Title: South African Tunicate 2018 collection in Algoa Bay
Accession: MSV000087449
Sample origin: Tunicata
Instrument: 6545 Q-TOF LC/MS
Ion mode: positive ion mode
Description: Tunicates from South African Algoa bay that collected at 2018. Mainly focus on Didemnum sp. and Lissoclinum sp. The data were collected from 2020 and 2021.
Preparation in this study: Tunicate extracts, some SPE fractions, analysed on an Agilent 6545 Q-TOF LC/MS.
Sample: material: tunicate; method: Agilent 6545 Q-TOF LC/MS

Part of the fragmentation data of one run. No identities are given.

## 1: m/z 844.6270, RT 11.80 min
844.627 100
564.389 7
306.187 7
405.241 5
776.507 3
800.496 3
842.241 3
257.188 3
563.402 1
787.528 1
297.182 1
645.491 1

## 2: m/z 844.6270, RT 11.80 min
844.626 100
245.043 11
390.240 11
85.065 10
563.257 7
163.109 7
184.072 7
717.448 6
109.066 5
285.184 5
307.210 4
237.111 3
269.168 3
416.342 2
205.945 2
560.206 2
724.539 2
619.389 2
778.525 2
662.459 2
744.551 2
198.086 2

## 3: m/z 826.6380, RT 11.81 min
826.638 100
87.099 7
79.053 6
782.818 4
767.458 4
643.474 3
768.464 2
645.476 2
771.449 2
769.468 1
772.566 1
810.603 1
812.572 1
760.528 1
561.374 1

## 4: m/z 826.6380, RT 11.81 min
826.638 100
184.072 32
644.473 10
201.126 8
125.000 7
521.249 6
195.135 6
578.458 5
67.055 5
329.226 4
668.596 3
767.434 3
486.358 3
135.115 3
514.235 3
645.498 3
146.979 3
86.099 3
664.604 2
767.467 2
293.241 2
523.448 2

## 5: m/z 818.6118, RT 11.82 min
818.610 100
184.072 6
657.616 3
739.518 2
315.208 2
429.182 2
674.512 1
636.442 1
545.381 1
777.740 1
379.265 1
580.270 1
569.393 1

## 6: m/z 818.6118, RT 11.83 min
818.611 100
184.072 8
345.242 5
298.099 4
404.347 4
639.550 3
391.031 3
638.543 2
509.291 2
761.493 2
185.077 2
382.261 1
315.208 1
751.385 1
800.779 1
524.324 1
655.541 1
475.392 1
709.590 1
727.947 1
460.374 1

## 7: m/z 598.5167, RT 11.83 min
162.088 100
213.161 82
598.523 80
134.103 62
208.089 53
218.148 27
261.184 13
107.086 7
533.193 4

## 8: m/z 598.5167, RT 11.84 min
598.517 100
350.298 1
555.348 1

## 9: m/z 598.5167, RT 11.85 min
598.516 100
176.102 44
346.177 25
275.222 17
197.079 14
274.254 5

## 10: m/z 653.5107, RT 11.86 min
653.510 100
69.071 21
593.462 12
388.299 3

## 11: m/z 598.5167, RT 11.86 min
598.519 100
275.235 3
345.200 3
209.135 3
309.222 2

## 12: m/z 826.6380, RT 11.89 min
826.638 100
771.434 1
769.469 1
645.466 1
647.452 1
760.521 1
768.467 1

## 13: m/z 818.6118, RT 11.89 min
818.611 100
184.072 3
83.086 3
750.555 3
605.587 1
727.555 1
815.359 1

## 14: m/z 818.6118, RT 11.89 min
818.608 100
184.072 10
86.097 10
236.171 9
108.053 8
664.487 6
95.085 6
379.236 5
474.390 4
443.329 3
732.581 3
586.370 3
390.329 2
201.129 2
221.145 2
638.552 2
378.163 1
541.378 1
213.049 1
603.346 1
167.036 1
493.356 1

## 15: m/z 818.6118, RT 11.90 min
818.607 100
184.072 61
158.105 34
185.042 31
404.344 26
637.440 24
495.311 21
111.042 19
188.115 16
140.039 15
621.384 13
273.238 12
316.138 12
86.095 12
82.037 9
185.080 9
282.196 8
157.049 6
112.012 6
763.607 5
480.285 5
391.332 5

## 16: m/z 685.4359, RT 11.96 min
685.436 100
95.083 5
417.337 3
556.505 3
184.073 3
629.418 2
669.532 2
568.610 2
668.419 2
670.515 2
627.398 1
285.241 1
601.515 1
463.249 1

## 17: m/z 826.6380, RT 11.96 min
826.637 100
184.072 4
140.066 3
86.095 2
295.244 2
553.346 1
643.462 1
544.360 1
146.982 1
129.141 1
767.473 1

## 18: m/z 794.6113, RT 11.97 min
794.612 100
157.097 1
792.697 1
727.515 1
614.578 1
776.587 1

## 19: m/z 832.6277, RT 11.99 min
832.627 100
505.301 4
404.343 2
547.357 2
184.075 2
84.016 2
580.401 1
470.322 1
654.535 1
773.453 1
789.813 1

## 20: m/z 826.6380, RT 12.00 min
826.637 100
184.073 2
361.216 2
770.481 1
513.236 1
809.584 1
760.528 1
643.462 1
546.691 1
767.472 1
769.486 1
543.302 1
769.591 1

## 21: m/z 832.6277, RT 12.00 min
832.628 100
86.095 3
184.072 2
113.096 2
110.067 2
404.348 2
741.505 2
448.333 2
477.297 1
561.393 1
319.132 1
700.525 1
181.118 1
224.147 1
539.736 1
773.540 1
387.266 1

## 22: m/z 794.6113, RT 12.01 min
794.611 100
147.117 4
726.488 3
184.075 3
302.222 2
696.474 2
173.134 2
185.073 1
466.313 1
766.529 1

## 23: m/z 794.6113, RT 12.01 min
794.611 100
648.514 3
277.139 3
629.366 3
456.293 3
766.539 3
425.226 2
169.044 2
740.434 2
149.135 2
184.072 2
676.479 1
614.555 1
761.618 1

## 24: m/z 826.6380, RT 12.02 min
826.639 100
768.460 2
213.161 2
760.529 2
146.982 1
673.405 1
767.465 1
184.076 1
513.314 1
529.301 1
650.596 1
646.489 1
86.096 1
473.764 1

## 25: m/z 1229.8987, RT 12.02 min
1229.900 100
907.606 2
933.610 1
934.629 1
1225.344 1

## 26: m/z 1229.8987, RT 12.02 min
1229.899 100
934.630 3
1211.868 3
875.592 2
1227.106 2
638.535 2
647.199 2
933.610 2
441.222 2
1079.092 2
595.376 1
1164.808 1
1212.655 1
765.494 1
747.502 1
849.521 1
935.628 1
370.244 1

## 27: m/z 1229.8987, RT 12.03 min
1229.898 100
933.623 16
934.628 11
875.587 7
693.470 5
135.027 4
721.491 4
589.415 4
595.377 3
935.640 3
451.302 2
915.607 2
741.564 2
742.560 2
505.377 2
387.252 1
765.512 1
857.581 1
748.330 1
1192.853 1
369.242 1
936.511 1

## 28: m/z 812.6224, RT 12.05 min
812.620 100
184.073 14
285.185 13
755.457 10
753.437 9
631.469 7
563.377 7
459.381 4
452.314 3
756.470 2

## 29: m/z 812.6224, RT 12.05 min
812.625 100
265.250 24
670.511 22
107.086 21
254.160 20
499.310 17
632.474 17
321.164 15
394.252 13
597.556 13
261.163 12
635.406 11
778.564 10
591.427 8
653.567 8
86.093 7
551.402 3
622.497 3
637.587 3
184.235 2
137.134 2

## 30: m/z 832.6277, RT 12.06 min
832.628 100
184.072 1
